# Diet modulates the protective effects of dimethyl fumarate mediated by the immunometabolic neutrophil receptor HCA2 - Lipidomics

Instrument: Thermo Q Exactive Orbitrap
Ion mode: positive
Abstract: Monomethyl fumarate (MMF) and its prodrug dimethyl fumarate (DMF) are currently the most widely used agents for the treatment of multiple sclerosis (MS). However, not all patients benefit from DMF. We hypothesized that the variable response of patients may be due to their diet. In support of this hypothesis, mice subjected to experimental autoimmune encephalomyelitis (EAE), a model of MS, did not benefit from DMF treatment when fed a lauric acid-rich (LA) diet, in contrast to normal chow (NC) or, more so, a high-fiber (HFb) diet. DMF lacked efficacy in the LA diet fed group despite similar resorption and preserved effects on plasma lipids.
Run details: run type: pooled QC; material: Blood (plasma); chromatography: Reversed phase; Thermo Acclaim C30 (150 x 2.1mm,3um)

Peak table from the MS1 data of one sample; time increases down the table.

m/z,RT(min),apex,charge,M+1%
913.7707,17.65,9.1e5,-,-
597.4871,17.65,7.5e5,1,43
698.6252,17.65,7.2e5,-,-
975.5334,17.65,6.9e5,-,-
1029.5029,17.65,6.9e5,1,51
1587.3183,17.65,4.8e5,-,-
282.2780,17.65,4.0e5,-,-
907.5440,17.65,3.9e5,-,-
861.7356,17.65,3.9e5,-,-
827.7155,17.65,3.8e5,-,-
984.7359,17.65,3.7e5,1,85
771.5687,17.65,3.5e5,-,-
301.7480,17.65,2.4e5,-,-
1377.2064,17.70,6.9e6,1,89
411.3458,17.70,5.0e6,1,31
1398.1353,17.70,1.1e6,1,100
988.7696,17.70,8.7e5,-,-
965.8063,17.70,6.3e5,-,-
740.6700,17.70,6.0e5,-,-
1404.2297,17.70,5.9e5,-,-
904.7142,17.70,5.5e5,1,58
689.4875,17.70,5.4e5,-,-
842.6945,17.70,4.6e5,-,-
936.7613,17.70,3.9e5,-,-
627.5328,17.70,3.8e5,-,-
940.7951,17.70,3.6e5,-,-
749.5225,17.70,3.0e5,-,-
628.3733,17.74,3.7e6,-,-
731.5567,17.74,3.3e6,1,53
856.7137,17.74,1.3e6,1,84
906.7159,17.74,1.2e6,-,-
1298.1411,17.74,1.1e6,1,94
465.3932,17.74,7.7e5,-,-
783.5717,17.74,7.6e5,-,-
752.6482,17.74,5.2e5,-,-
751.6535,17.74,4.5e5,-,-
836.6474,17.74,4.3e5,-,-
1272.1270,17.79,1.3e6,1,84
608.6330,17.79,1.2e6,1,40
1328.2089,17.79,7.7e5,-,-
